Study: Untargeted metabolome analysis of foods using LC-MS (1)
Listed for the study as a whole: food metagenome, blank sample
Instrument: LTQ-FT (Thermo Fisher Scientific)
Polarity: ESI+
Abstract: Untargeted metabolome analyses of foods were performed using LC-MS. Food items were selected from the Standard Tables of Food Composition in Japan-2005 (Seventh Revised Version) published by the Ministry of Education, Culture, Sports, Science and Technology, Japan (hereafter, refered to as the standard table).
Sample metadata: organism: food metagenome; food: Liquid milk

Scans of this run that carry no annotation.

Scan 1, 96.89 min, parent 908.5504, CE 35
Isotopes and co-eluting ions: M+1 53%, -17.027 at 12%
masses = [386.9647, 429.4910, 479.2394, 625.5758, 626.7820, 642.9650, 788.2855, 789.3968, 892.1891, 893.4163]
heights = [10, 15, 9, 46, 8, 10, 73, 31, 52, 100]

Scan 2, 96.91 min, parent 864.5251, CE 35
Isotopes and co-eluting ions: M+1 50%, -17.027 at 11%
masses = [432.8361, 477.2707, 567.2776, 639.2390, 655.1697, 699.4094, 743.2878, 803.3155, 846.7947, 847.4318]
heights = [6, 8, 4, 4, 5, 6, 60, 5, 7, 100]

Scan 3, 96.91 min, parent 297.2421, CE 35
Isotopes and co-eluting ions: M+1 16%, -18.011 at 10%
masses = [139.1158, 182.9227, 197.0383, 213.0457, 221.1158, 239.1968, 243.2234, 253.2883, 261.3078, 279.1869]
heights = [5, 4, 6, 4, 5, 18, 3, 5, 3, 100]

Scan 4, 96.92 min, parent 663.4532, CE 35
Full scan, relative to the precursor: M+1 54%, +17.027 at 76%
masses = [495.7200, 496.5330, 551.6083, 552.4156, 607.3810, 608.4547]
heights = [2, 4, 17, 31, 16, 100]

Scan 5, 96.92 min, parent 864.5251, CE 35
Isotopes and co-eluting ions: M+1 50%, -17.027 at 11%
masses = [329.1030, 441.1307, 523.3769, 639.2973, 656.3297, 700.1463, 743.2604, 744.3027, 847.2878, 848.3085]
heights = [19, 5, 5, 12, 5, 11, 60, 66, 95, 100]

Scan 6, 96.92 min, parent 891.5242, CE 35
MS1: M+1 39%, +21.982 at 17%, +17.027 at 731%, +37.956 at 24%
masses = [327.3933, 355.7769, 463.1404, 485.2676, 611.4981, 655.1677, 683.3893, 699.3284, 759.3900, 787.5146]
heights = [12, 10, 7, 9, 15, 8, 8, 11, 15, 100]

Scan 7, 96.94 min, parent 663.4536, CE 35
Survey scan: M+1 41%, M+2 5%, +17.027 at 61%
masses = [495.3671, 551.3676, 607.3806]
heights = [3, 49, 100]

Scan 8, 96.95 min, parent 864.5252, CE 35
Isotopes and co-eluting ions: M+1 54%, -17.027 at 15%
masses = [329.3070, 374.2079, 433.2188, 477.4232, 742.6302, 743.3410, 744.3489, 804.4169, 847.1949, 848.3603]
heights = [12, 5, 7, 11, 7, 56, 42, 5, 77, 100]

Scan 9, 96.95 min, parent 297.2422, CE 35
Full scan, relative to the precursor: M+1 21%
masses = [138.9365, 197.0638, 237.1943, 239.1383, 253.3069, 261.2402, 279.2346]
heights = [6, 7, 4, 19, 3, 2, 100]

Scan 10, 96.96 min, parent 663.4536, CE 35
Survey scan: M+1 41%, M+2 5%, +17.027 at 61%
masses = [495.5267, 496.3378, 551.2702, 552.2806, 607.0345, 608.2899, 628.5004, 646.6062]
heights = [3, 5, 8, 57, 7, 100, 3, 3]

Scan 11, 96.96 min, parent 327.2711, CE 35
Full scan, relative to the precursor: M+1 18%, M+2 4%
masses = [130.0192, 156.0942, 198.1554, 214.0247, 227.2437, 228.1711, 250.1595, 282.1779, 296.8578, 310.3180]
heights = [5, 3, 5, 7, 3, 7, 3, 5, 10, 100]

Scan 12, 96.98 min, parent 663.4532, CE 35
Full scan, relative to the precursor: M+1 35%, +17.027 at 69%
masses = [495.4196, 551.3027, 607.3383]
heights = [7, 50, 100]

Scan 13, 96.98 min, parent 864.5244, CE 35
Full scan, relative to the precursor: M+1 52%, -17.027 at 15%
masses = [330.2609, 477.0817, 478.0931, 521.8936, 639.4410, 673.5027, 743.3117, 744.3376, 847.2130, 848.3036]
heights = [5, 5, 6, 9, 6, 6, 49, 44, 69, 100]

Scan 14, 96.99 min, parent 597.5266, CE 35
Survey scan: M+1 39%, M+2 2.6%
masses = [351.2095, 369.3481, 376.4597, 523.8098, 524.6168, 540.9964, 542.1414, 567.3094, 580.7980, 581.5231]
heights = [32, 24, 17, 74, 100, 39, 51, 17, 14, 18]

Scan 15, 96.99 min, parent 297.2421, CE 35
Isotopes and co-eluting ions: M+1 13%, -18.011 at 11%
masses = [138.8959, 197.0012, 212.9440, 221.2274, 239.2022, 253.1922, 255.1721, 279.2321]
heights = [3, 10, 3, 2, 21, 6, 3, 100]

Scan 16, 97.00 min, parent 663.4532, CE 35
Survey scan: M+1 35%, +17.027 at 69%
masses = [551.3458, 552.3464, 607.3182, 608.3587]
heights = [15, 40, 18, 100]

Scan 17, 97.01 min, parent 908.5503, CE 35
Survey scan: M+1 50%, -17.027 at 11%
masses = [325.1260, 329.2335, 477.0663, 593.3965, 637.0793, 654.6791, 699.2642, 769.6312, 787.3240, 891.3477]
heights = [8, 12, 17, 11, 7, 13, 8, 11, 63, 100]

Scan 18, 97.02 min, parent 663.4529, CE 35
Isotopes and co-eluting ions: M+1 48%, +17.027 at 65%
masses = [495.4780, 551.3709, 607.3756]
heights = [6, 42, 100]

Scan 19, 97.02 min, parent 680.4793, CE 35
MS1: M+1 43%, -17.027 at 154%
masses = [220.7507, 363.7656, 398.4455, 482.2777, 648.3492, 649.3356, 662.1337, 662.9405]
heights = [84, 19, 22, 65, 18, 27, 69, 100]

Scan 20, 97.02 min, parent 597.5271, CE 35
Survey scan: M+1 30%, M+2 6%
masses = [352.2435, 389.4227, 460.6785, 463.2148, 524.0903, 524.7674, 541.0644, 542.0681, 556.3073, 581.1151]
heights = [40, 24, 28, 30, 99, 100, 43, 84, 63, 56]

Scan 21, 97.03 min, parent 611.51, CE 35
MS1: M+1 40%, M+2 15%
masses = [267.1782, 308.9677, 354.9594, 356.2432, 357.1837, 364.8923, 372.2321, 419.2990, 517.5355, 593.5745]
heights = [50, 24, 78, 100, 29, 24, 26, 35, 24, 24]

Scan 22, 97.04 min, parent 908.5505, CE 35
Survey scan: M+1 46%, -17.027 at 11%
masses = [329.0685, 371.2417, 372.9737, 477.1859, 671.4578, 683.1998, 697.0522, 743.4518, 787.3916, 891.2199]
heights = [8, 3, 4, 8, 3, 8, 4, 6, 51, 100]

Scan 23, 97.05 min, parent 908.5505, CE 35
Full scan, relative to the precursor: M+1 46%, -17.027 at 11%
masses = [329.1366, 477.2890, 478.1853, 565.7085, 625.5942, 684.4434, 787.2496, 788.3599, 891.3205, 892.2977]
heights = [10, 18, 11, 9, 11, 8, 45, 80, 62, 100]

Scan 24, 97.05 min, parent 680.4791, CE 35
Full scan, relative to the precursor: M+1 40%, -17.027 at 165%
masses = [361.0110, 471.8344, 489.2147, 560.5563, 595.9599, 598.9858, 631.1807, 662.2349, 663.5073]
heights = [32, 75, 43, 38, 57, 32, 67, 30, 100]

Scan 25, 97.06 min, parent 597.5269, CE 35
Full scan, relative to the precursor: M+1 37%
masses = [351.3312, 369.3922, 370.3986, 485.1333, 523.5376, 524.5677, 540.9382, 541.7992, 567.0827, 580.4594]
heights = [31, 59, 31, 15, 98, 64, 100, 65, 24, 16]

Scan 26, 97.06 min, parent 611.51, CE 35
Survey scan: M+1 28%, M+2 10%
masses = [267.0979, 281.2127, 309.3673, 327.2814, 354.9598, 356.0886, 356.9871, 499.4897, 537.2379, 593.2554]
heights = [7, 4, 15, 100, 9, 27, 5, 4, 5, 7]

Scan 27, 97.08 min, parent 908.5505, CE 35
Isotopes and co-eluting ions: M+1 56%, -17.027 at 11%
masses = [313.2105, 329.1667, 397.3301, 477.1537, 683.2429, 699.0346, 787.3810, 803.3923, 889.9149, 891.2551]
heights = [4, 14, 6, 8, 5, 3, 56, 4, 3, 100]

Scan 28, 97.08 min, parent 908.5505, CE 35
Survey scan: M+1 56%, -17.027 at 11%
masses = [329.1873, 330.1990, 477.1793, 625.7313, 684.1634, 786.7411, 787.3875, 788.3364, 891.3124, 892.2633]
heights = [5, 8, 10, 12, 9, 13, 23, 66, 57, 100]

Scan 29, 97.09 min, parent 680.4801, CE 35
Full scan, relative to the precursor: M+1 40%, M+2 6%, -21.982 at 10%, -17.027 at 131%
masses = [578.3760, 595.3836, 616.0820, 627.4931, 642.1392, 662.3425]
heights = [40, 89, 26, 13, 54, 100]

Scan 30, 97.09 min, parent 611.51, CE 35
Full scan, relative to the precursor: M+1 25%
masses = [227.1415, 268.0959, 281.0379, 309.2317, 327.3326, 355.0856, 356.2078, 408.2744, 541.2840, 593.6985]
heights = [4, 4, 5, 8, 100, 19, 21, 4, 5, 14]

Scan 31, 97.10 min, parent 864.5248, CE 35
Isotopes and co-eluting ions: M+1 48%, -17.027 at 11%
masses = [328.9290, 383.3943, 418.8309, 582.2236, 656.5079, 700.5509, 744.2701, 745.3254, 848.2369, 849.3698]
heights = [7, 5, 4, 6, 7, 7, 31, 26, 100, 55]

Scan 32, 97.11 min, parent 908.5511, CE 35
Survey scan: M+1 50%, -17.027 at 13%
masses = [329.1756, 477.3729, 478.1905, 612.3090, 625.4450, 655.0554, 787.2950, 788.3919, 891.3475, 892.4515]
heights = [10, 16, 6, 7, 19, 8, 26, 32, 61, 100]

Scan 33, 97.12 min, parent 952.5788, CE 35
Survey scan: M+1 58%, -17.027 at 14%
masses = [329.2222, 476.9446, 632.3288, 653.1096, 727.1517, 787.5716, 829.1689, 831.3133, 916.0430, 935.2410]
heights = [16, 11, 8, 8, 34, 11, 19, 69, 11, 100]

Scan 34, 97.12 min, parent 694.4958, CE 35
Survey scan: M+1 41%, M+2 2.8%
masses = [608.4190, 663.6209, 664.4161]
heights = [4, 14, 100]

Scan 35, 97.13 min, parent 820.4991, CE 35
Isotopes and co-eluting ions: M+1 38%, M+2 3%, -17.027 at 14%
masses = [311.2723, 313.1948, 353.0441, 419.0133, 595.1628, 655.3726, 697.1934, 699.2380, 802.7205, 803.3494]
heights = [4, 4, 5, 3, 5, 4, 3, 63, 4, 100]

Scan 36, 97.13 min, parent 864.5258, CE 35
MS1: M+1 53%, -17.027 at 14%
masses = [310.9206, 397.6679, 640.4454, 655.9233, 700.2680, 742.5105, 744.4907, 781.9212, 848.3026, 849.2768]
heights = [15, 10, 13, 17, 7, 9, 57, 10, 100, 69]

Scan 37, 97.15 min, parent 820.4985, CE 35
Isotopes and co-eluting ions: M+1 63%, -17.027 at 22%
masses = [301.0300, 329.2770, 353.2247, 357.1733, 415.3740, 464.3949, 477.0231, 595.4125, 699.3624, 803.3625]
heights = [5, 6, 4, 7, 4, 5, 9, 4, 54, 100]

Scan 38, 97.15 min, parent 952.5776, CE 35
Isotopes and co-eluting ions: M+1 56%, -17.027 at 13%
masses = [327.2138, 477.3863, 523.0774, 567.1964, 696.8461, 743.2067, 803.3123, 831.4075, 935.3237, 936.1341]
heights = [18, 23, 7, 7, 7, 14, 11, 44, 100, 23]

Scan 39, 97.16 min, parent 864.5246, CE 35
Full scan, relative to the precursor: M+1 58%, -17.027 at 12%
masses = [314.1176, 329.3178, 639.1898, 640.3102, 700.1990, 742.9785, 744.2244, 745.3137, 848.2748, 849.3447]
heights = [5, 7, 6, 14, 6, 6, 54, 22, 100, 40]

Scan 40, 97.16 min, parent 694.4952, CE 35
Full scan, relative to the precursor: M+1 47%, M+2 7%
masses = [664.3314]
heights = [100]

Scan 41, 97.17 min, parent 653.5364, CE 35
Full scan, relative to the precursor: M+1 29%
masses = [383.1581, 387.8491, 431.3150, 443.4699, 485.5065, 525.3608, 539.6353, 597.3344, 635.6155, 636.2592]
heights = [13, 12, 11, 11, 7, 12, 3, 9, 100, 19]

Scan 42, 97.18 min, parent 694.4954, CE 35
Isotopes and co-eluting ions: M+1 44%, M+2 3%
masses = [607.4478, 663.3607]
heights = [11, 100]

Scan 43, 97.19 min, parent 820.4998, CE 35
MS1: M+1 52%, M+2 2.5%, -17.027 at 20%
masses = [329.1004, 353.2204, 523.2372, 588.2570, 595.1606, 699.3384, 716.4680, 759.1193, 802.8109, 803.4207]
heights = [15, 7, 18, 6, 11, 42, 7, 11, 23, 100]

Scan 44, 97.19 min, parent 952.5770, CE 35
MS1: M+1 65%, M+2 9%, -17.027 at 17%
masses = [329.2375, 431.4363, 445.3340, 697.5867, 831.2724, 891.5679, 905.7160, 917.9941, 935.3308, 935.9434]
heights = [17, 9, 9, 29, 25, 13, 10, 9, 100, 8]

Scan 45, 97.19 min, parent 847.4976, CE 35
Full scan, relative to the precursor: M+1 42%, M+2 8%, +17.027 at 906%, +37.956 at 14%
masses = [329.2231, 477.3630, 479.3901, 567.3777, 639.3737, 697.4850, 699.4448, 743.3283, 759.3882, 803.5521]
heights = [37, 24, 24, 21, 17, 13, 17, 100, 13, 13]

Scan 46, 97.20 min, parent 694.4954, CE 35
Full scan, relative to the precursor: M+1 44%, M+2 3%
masses = [608.5139, 663.3395, 664.3511]
heights = [13, 10, 100]

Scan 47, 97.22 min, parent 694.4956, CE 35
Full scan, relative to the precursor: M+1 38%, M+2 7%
masses = [607.4557, 663.4539]
heights = [5, 100]

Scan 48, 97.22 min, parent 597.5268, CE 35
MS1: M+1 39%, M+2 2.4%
masses = [241.1648, 263.0634, 311.1707, 369.4088, 427.4996, 493.2011, 523.5440, 541.1356, 570.5972, 579.3682]
heights = [6, 13, 6, 53, 4, 10, 100, 30, 10, 20]

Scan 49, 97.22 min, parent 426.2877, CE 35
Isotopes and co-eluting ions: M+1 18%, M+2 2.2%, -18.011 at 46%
masses = [160.9097, 186.9093, 345.3808, 369.3749, 381.2401, 384.9622, 391.4420, 396.2737, 407.7237, 408.4079]
heights = [17, 16, 21, 23, 16, 18, 17, 18, 49, 100]

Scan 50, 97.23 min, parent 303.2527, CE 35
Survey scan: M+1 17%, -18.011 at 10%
masses = [285.3022]
heights = [100]

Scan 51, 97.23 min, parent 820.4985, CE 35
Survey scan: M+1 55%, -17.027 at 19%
masses = [419.4800, 477.0283, 550.9507, 567.2244, 596.4589, 612.7695, 699.3271, 700.3262, 803.4561, 804.2501]
heights = [8, 8, 10, 11, 14, 13, 15, 47, 54, 100]

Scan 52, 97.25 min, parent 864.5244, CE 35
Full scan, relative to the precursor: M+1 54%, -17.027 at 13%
masses = [329.2685, 353.2879, 373.2713, 477.2059, 522.9763, 611.1620, 639.1875, 743.3255, 803.1636, 847.3030]
heights = [10, 4, 5, 6, 3, 4, 7, 76, 5, 100]

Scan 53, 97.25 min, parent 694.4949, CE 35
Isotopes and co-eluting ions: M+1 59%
masses = [607.3643, 663.4037]
heights = [7, 100]

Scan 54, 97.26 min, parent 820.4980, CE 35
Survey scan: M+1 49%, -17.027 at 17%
masses = [401.2863, 478.3010, 595.3892, 596.4032, 612.6547, 699.2008, 700.3267, 760.2745, 803.3778, 804.3087]
heights = [3, 9, 6, 14, 4, 58, 51, 4, 100, 79]

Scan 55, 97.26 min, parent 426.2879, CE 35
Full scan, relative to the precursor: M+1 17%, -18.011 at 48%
masses = [115.9026, 144.9449, 162.1561, 239.2695, 298.8091, 332.3535, 378.3222, 390.8065, 408.2140, 409.4983]
heights = [7, 6, 6, 7, 8, 6, 23, 21, 100, 9]

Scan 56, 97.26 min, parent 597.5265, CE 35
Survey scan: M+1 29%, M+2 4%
masses = [240.1472, 279.1888, 294.3189, 311.3165, 344.7593, 369.2101, 523.6214, 541.1718, 561.6129, 579.6625]
heights = [16, 8, 13, 18, 10, 60, 100, 38, 15, 10]

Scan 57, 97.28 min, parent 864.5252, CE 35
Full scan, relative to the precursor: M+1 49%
masses = [329.1904, 477.3198, 520.7568, 523.1541, 639.2077, 699.1933, 742.5983, 743.3578, 846.8231, 847.4476]
heights = [13, 8, 4, 4, 8, 4, 3, 84, 7, 100]

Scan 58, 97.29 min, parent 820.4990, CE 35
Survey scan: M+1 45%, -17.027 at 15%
masses = [301.2465, 329.1367, 330.3659, 373.1182, 595.8412, 654.1066, 699.2825, 700.3695, 803.3507, 804.4008]
heights = [3, 6, 5, 3, 6, 4, 41, 47, 56, 100]

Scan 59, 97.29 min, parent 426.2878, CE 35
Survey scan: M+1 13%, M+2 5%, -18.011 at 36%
masses = [205.2189, 326.1870, 336.1295, 339.2209, 366.3819, 381.2580, 390.8689, 395.7220, 408.2498, 409.2098]
heights = [25, 30, 48, 37, 25, 25, 21, 31, 67, 100]

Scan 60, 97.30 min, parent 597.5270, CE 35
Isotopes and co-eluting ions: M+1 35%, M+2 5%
masses = [242.9275, 269.1932, 311.1954, 350.9923, 369.2101, 523.6400, 541.2557, 552.0439, 579.4754, 580.6894]
heights = [14, 10, 19, 29, 42, 100, 80, 11, 33, 15]

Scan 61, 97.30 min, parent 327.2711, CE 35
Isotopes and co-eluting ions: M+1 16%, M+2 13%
masses = [120.9570, 131.9933, 153.1314, 171.1477, 219.1551, 237.2703, 249.1162, 252.7414, 255.2587, 311.2398]
heights = [3, 5, 3, 4, 30, 55, 4, 4, 44, 100]

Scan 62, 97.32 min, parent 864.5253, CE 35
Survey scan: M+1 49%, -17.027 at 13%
masses = [329.2237, 373.2895, 477.3565, 521.0818, 639.3186, 655.1131, 699.3325, 743.2389, 759.3201, 847.3206]
heights = [8, 7, 6, 3, 7, 7, 4, 65, 5, 100]

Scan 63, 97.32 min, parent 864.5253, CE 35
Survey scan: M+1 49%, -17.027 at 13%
masses = [329.3017, 373.1597, 477.2506, 478.2226, 583.2457, 655.2272, 743.3424, 744.2361, 847.2509, 848.2707]
heights = [7, 4, 10, 7, 4, 5, 57, 54, 79, 100]

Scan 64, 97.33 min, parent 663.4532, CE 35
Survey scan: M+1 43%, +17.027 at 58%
masses = [496.4286, 551.2784, 552.3008, 607.4653, 608.3586]
heights = [4, 15, 44, 18, 100]

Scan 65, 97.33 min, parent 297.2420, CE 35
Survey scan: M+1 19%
masses = [108.9373, 139.1436, 171.0411, 196.9318, 211.0599, 221.0733, 239.2007, 255.1641, 261.0100, 279.2540]
heights = [3, 9, 3, 9, 2, 5, 15, 3, 3, 100]

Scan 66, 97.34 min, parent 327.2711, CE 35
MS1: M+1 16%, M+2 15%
masses = [201.8605, 237.1212, 255.1653, 301.3459, 311.3175]
heights = [3, 46, 34, 3, 100]

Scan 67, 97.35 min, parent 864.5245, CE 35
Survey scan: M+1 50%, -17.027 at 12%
masses = [329.1245, 477.2704, 478.3439, 520.9686, 639.2144, 699.5945, 743.2911, 744.2834, 847.2862, 848.2947]
heights = [5, 8, 6, 3, 5, 4, 56, 29, 100, 52]

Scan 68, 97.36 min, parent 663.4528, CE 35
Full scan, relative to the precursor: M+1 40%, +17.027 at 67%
masses = [495.4169, 551.2919, 606.8348, 607.4361]
heights = [7, 52, 4, 100]

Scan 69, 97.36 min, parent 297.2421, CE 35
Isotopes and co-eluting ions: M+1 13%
masses = [138.9123, 183.0063, 196.9804, 211.0570, 239.1825, 243.1500, 279.2253]
heights = [6, 3, 4, 2, 11, 4, 100]

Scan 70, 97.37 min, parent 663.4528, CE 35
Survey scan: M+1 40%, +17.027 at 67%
masses = [495.0775, 496.4044, 500.6592, 551.2885, 552.4138, 565.0965, 607.6647, 608.4225, 617.5046]
heights = [4, 3, 6, 16, 28, 2, 24, 100, 5]

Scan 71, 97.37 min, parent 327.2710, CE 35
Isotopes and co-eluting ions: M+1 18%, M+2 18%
masses = [119.1081, 147.0018, 167.1364, 170.9776, 228.0944, 237.2336, 253.0221, 255.1160, 265.0547, 311.1850]
heights = [6, 4, 4, 4, 4, 62, 8, 46, 5, 100]

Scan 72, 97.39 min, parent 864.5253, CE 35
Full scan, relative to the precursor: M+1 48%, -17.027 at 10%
masses = [329.1217, 477.2411, 520.9362, 639.4398, 700.4183, 743.2775, 744.2785, 803.8367, 847.2592, 848.3562]
heights = [6, 9, 7, 18, 5, 75, 53, 7, 100, 71]

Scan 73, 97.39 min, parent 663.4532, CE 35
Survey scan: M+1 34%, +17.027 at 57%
masses = [495.3199, 551.3033, 607.3442]
heights = [6, 48, 100]

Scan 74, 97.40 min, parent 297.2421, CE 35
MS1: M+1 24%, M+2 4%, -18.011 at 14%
masses = [139.0793, 197.0402, 199.1430, 211.1396, 237.1410, 239.1531, 252.9308, 261.2395, 279.1279]
heights = [16, 21, 2, 4, 3, 19, 2, 7, 100]

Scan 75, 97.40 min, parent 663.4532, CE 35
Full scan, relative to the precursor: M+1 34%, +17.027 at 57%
masses = [284.6889, 496.2234, 551.3463, 552.3520, 557.5434, 607.6072, 608.3588, 610.7051, 646.4547]
heights = [2, 8, 22, 47, 2, 29, 100, 3, 6]

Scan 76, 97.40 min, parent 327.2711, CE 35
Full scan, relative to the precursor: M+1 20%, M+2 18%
masses = [130.0661, 154.8974, 228.1805, 250.2957, 282.3535, 297.1050, 310.2726]
heights = [2, 2, 4, 5, 4, 3, 100]

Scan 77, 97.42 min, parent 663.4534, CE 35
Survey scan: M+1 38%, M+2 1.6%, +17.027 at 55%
masses = [495.3503, 551.3724, 607.4222]
heights = [9, 46, 100]

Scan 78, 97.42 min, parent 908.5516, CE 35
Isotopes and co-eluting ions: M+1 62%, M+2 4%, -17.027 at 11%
masses = [329.3376, 347.7771, 354.8949, 567.2673, 592.6942, 683.4805, 787.2052, 891.1130, 899.9489]
heights = [11, 14, 10, 12, 9, 32, 100, 100, 9]

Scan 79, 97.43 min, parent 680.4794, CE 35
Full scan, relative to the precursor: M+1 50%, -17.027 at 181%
masses = [452.4330, 585.3137, 595.3682, 597.5303, 606.2781, 610.6252, 644.0414, 644.7626, 662.4208, 663.3505]
heights = [55, 60, 48, 51, 100, 34, 53, 62, 40, 85]

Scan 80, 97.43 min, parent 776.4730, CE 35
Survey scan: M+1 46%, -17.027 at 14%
masses = [251.1345, 329.1125, 477.5562, 503.4977, 522.4631, 567.0490, 637.1940, 655.2641, 757.3555, 759.2311]
heights = [2, 7, 3, 2, 3, 3, 3, 69, 3, 100]

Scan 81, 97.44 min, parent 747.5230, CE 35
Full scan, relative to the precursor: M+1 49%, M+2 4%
masses = [225.0901, 478.2819, 485.4668, 569.6498, 619.2687, 649.4896, 663.3622, 711.8499, 712.8028, 730.1549]
heights = [9, 9, 5, 5, 5, 5, 100, 5, 10, 27]

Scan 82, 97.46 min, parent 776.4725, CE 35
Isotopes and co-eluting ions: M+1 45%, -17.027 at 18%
masses = [328.8835, 463.4401, 477.4067, 551.0744, 655.2429, 729.5664, 730.3746, 741.2178, 758.5519, 759.2947]
heights = [3, 3, 5, 5, 78, 3, 2, 5, 6, 100]

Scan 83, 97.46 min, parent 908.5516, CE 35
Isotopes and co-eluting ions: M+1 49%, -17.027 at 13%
masses = [415.3093, 477.3335, 479.1221, 503.3147, 785.2098, 787.3453, 803.3027, 841.1105, 890.5895, 891.3203]
heights = [10, 20, 13, 6, 8, 72, 11, 7, 34, 100]

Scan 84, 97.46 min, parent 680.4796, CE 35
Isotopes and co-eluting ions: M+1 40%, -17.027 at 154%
masses = [534.7195, 565.5336, 570.9641, 663.1996]
heights = [22, 91, 82, 100]

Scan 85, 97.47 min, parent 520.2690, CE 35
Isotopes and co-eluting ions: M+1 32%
masses = [293.1625, 369.0456, 383.2779, 488.6624, 489.2742, 502.5363]
heights = [8, 9, 3, 19, 100, 2]

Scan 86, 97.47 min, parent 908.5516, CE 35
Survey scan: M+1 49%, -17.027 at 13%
masses = [329.1643, 353.4046, 478.2054, 699.3009, 787.3583, 788.3967, 804.4225, 847.5609, 891.4436, 892.4369]
heights = [5, 7, 6, 6, 36, 23, 10, 7, 77, 100]

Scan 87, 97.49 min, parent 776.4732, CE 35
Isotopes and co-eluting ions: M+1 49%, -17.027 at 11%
masses = [329.3497, 477.1406, 507.1433, 520.4984, 551.2003, 609.6118, 655.1758, 671.3602, 759.2157, 759.8845]
heights = [3, 3, 3, 4, 4, 3, 54, 3, 100, 5]

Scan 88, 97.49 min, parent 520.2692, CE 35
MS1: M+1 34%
masses = [249.1404, 293.0914, 369.1148, 383.0562, 489.2045, 502.5759]
heights = [2, 2, 11, 3, 100, 4]

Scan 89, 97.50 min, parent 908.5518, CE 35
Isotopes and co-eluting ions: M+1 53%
masses = [396.9086, 401.0837, 477.3472, 523.1214, 567.1630, 743.1149, 786.7007, 787.4007, 890.2519, 891.3609]
heights = [12, 9, 15, 10, 19, 10, 12, 58, 15, 100]

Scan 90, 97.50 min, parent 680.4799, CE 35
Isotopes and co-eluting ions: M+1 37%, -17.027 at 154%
masses = [312.3449, 317.1500, 353.0867, 395.7549, 579.3889, 633.5748, 634.4461, 648.6859]
heights = [100, 48, 33, 81, 23, 69, 36, 63]

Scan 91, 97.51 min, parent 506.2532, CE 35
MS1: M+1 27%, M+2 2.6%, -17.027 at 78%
masses = [235.2681, 318.1297, 331.2413, 449.2960, 459.7442, 470.3106, 475.3045, 487.6640, 488.4676, 489.1744]
heights = [3, 7, 4, 3, 5, 3, 8, 6, 35, 100]

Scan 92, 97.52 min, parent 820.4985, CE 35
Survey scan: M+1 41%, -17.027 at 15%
masses = [329.3043, 373.3168, 477.2753, 520.9391, 595.2971, 611.3115, 655.0467, 699.2316, 802.7606, 803.3709]
heights = [2, 2, 8, 2, 9, 3, 3, 60, 8, 100]

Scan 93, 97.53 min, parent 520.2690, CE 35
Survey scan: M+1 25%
masses = [209.2012, 369.1024, 383.1335, 489.2003]
heights = [3, 11, 6, 100]

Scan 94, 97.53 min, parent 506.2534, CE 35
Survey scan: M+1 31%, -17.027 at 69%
masses = [211.0805, 330.4108, 369.3079, 383.0495, 430.7499, 457.2230, 470.9646, 487.5224, 488.5938, 489.2775]
heights = [3, 3, 3, 3, 3, 3, 5, 3, 33, 100]

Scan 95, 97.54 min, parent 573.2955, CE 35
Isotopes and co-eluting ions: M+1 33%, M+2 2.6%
masses = [233.2744, 293.0484, 303.1425, 339.1274, 367.3618, 368.9097, 383.1561, 454.4463, 489.3298, 537.0526]
heights = [6, 11, 7, 13, 11, 5, 10, 5, 100, 5]

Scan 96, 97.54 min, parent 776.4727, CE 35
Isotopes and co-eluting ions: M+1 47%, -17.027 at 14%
masses = [251.0378, 552.1736, 603.2993, 637.7101, 655.0516, 656.3138, 741.3327, 741.9590, 759.5881, 760.3254]
heights = [2, 3, 3, 3, 13, 66, 3, 2, 37, 100]

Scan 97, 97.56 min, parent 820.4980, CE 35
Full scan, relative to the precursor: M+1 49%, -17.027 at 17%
masses = [311.1861, 329.2288, 373.2375, 477.3211, 520.9973, 595.3024, 655.2590, 698.7224, 699.3493, 803.2875]
heights = [2, 3, 3, 5, 3, 6, 2, 5, 60, 100]

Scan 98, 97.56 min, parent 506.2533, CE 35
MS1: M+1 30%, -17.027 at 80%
masses = [146.8501, 488.9914]
heights = [8, 100]

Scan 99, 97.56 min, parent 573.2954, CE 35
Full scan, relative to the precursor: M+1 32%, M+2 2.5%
masses = [193.1109, 291.0090, 293.0981, 307.8976, 368.9630, 383.2688, 488.9903, 554.1558, 555.3768, 556.4313]
heights = [5, 6, 7, 4, 13, 18, 100, 5, 29, 11]

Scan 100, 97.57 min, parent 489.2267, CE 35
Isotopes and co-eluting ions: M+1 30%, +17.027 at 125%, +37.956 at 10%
masses = [172.9782, 214.9664, 229.0952, 233.0464, 275.2166, 293.0866, 369.0182, 383.2847, 461.1602, 471.2443]
heights = [13, 13, 28, 15, 9, 100, 32, 100, 20, 36]
